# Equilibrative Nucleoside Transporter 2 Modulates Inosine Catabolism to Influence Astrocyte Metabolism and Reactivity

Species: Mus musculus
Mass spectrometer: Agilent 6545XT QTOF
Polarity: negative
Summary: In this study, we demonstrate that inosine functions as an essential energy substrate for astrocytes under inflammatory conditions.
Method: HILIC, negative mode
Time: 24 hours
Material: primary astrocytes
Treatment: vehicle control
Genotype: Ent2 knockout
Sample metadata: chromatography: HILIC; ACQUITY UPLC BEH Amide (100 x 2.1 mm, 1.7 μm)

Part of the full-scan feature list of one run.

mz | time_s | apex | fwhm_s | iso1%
969.0 | 225 | 4.9e2 | 2 | -
1165.0 | 225 | 4.6e2 | 2 | -
989.0 | 225 | 4.2e2 | 2 | -
657.0 | 226 | 2.1e3 | 3 | -
739.0 | 226 | 1.9e3 | 3 | -
821.0 | 226 | 1.2e3 | 3 | -
985.0 | 226 | 9.3e2 | 3 | -
225.0 | 226 | 5.9e2 | 5 | -
143.0 | 226 | 3.2e3 | 6 | -
575.0 | 226 | 2.7e3 | 3 | 10
493.0 | 226 | 2.1e3 | 4 | -
837.0 | 226 | 1.8e3 | 4 | 16
755.0 | 226 | 1.8e3 | 4 | -
263.0 | 226 | 1.7e3 | 11 | -
509.0 | 226 | 1.3e3 | 4 | -
1001.0 | 226 | 1.0e3 | 4 | -
591.0 | 226 | 4.6e2 | 3 | -
345.0 | 227 | 4.1e3 | 2 | 7
411.0 | 227 | 3.9e3 | 4 | -
591.0 | 227 | 2.5e3 | 5 | -
673.0 | 227 | 1.9e3 | 4 | 20
509.0 | 227 | 1.8e3 | 3 | -
427.0 | 227 | 1.4e3 | 5 | -
852.9 | 227 | 1.1e3 | 4 | -
607.0 | 227 | 5.4e2 | 3 | -
329.0 | 227 | 3.5e3 | 4 | -
688.9 | 227 | 1.2e3 | 3 | -
443.0 | 227 | 9.1e2 | 2 | -
786.9 | 227 | 6.6e2 | 2 | -
247.0 | 228 | 1.7e3 | 5 | -
427.0 | 228 | 1.7e3 | 3 | -
181.0 | 228 | 1.6e3 | 5 | -
606.9 | 228 | 1.4e3 | 3 | -
337.0 | 228 | 5.4e2 | 2 | -
704.9 | 228 | 5.2e2 | 2 | -
541.0 | 228 | 5.1e2 | 2 | -
99.0 | 228 | 2.3e3 | 6 | -
524.9 | 228 | 9.8e2 | 5 | -
622.9 | 228 | 7.6e2 | 3 | -
376.9 | 228 | 6.4e2 | 9 | -
458.9 | 228 | 4.8e2 | 6 | -
157.0 | 229 | 5.7e3 | 7 | -
442.9 | 229 | 7.2e2 | 5 | -
540.9 | 229 | 5.6e2 | 4 | -
279.0 | 229 | 5.4e2 | 3 | -
638.9 | 229 | 4.0e2 | 3 | -
159.0 | 230 | 3.8e2 | 5 | -
119.0 | 230 | 6.1e3 | 3 | 6
360.9 | 230 | 9.7e2 | 8 | -
221.0 | 230 | 6.3e2 | 2 | -
278.9 | 231 | 7.0e2 | 9 | -
536.1 | 237 | 3.9e2 | 2 | -
85.0 | 238 | 8.3e2 | 12 | -
167.0 | 238 | 5.8e2 | 7 | -
100.9 | 240 | 6.8e3 | 13 | -
83.0 | 240 | 2.7e3 | 12 | -
127.1 | 241 | 1.3e3 | 7 | -
183.0 | 241 | 6.7e2 | 7 | -
145.1 | 241 | 6.7e3 | 7 | 7
104.0 | 244 | 2.3e3 | 7 | -
74.0 | 244 | 1.3e3 | 7 | -
131.0 | 244 | 4.3e2 | 4 | -
61.0 | 246 | 6.0e2 | 22 | -
242.1 | 248 | 1.1e4 | 6 | 6
316.1 | 248 | 5.1e3 | 6 | 9
171.0 | 248 | 6.9e2 | 6 | -
161.0 | 248 | 4.5e2 | 5 | -
99.0 | 249 | 7.2e2 | 5 | -
236.9 | 250 | 3.8e2 | 20 | -
85.0 | 254 | 2.1e4 | 5 | 4
129.0 | 254 | 1.6e3 | 5 | -
131.0 | 254 | 5.9e2 | 5 | -
87.0 | 255 | 2.3e3 | 5 | -
214.0 | 256 | 5.7e3 | 6 | 5
79.0 | 256 | 1.2e3 | 7 | -
140.0 | 257 | 8.3e2 | 5 | -
536.1 | 257 | 5.8e2 | 4 | -
98.9 | 258 | 2.6e4 | 72 | -
173.0 | 259 | 4.0e2 | 4 | -
320.1 | 260 | 6.9e2 | 4 | -
125.0 | 261 | 8.3e2 | 6 | -
179.1 | 262 | 5.9e4 | 5 | 4
87.0 | 262 | 3.2e3 | 6 | -
359.1 | 262 | 1.2e3 | 5 | -
71.0 | 262 | 5.6e2 | 6 | -
161.0 | 263 | 3.7e3 | 6 | -
99.0 | 263 | 9.4e2 | 5 | -
239.1 | 263 | 5.4e2 | 8 | -
101.0 | 263 | 4.9e2 | 5 | -
146.0 | 266 | 4.7e2 | 16 | -
73.0 | 269 | 5.0e3 | 4 | -
117.0 | 269 | 9.6e2 | 5 | -
88.0 | 270 | 3.6e3 | 4 | -
130.1 | 270 | 2.6e3 | 3 | -
147.0 | 270 | 1.0e3 | 4 | -
459.0 | 270 | 8.2e2 | 4 | -
103.0 | 270 | 5.8e2 | 3 | -
272.1 | 270 | 5.3e2 | 3 | -
421.1 | 270 | 1.7e4 | 3 | 11
306.1 | 270 | 3.4e3 | 4 | 12
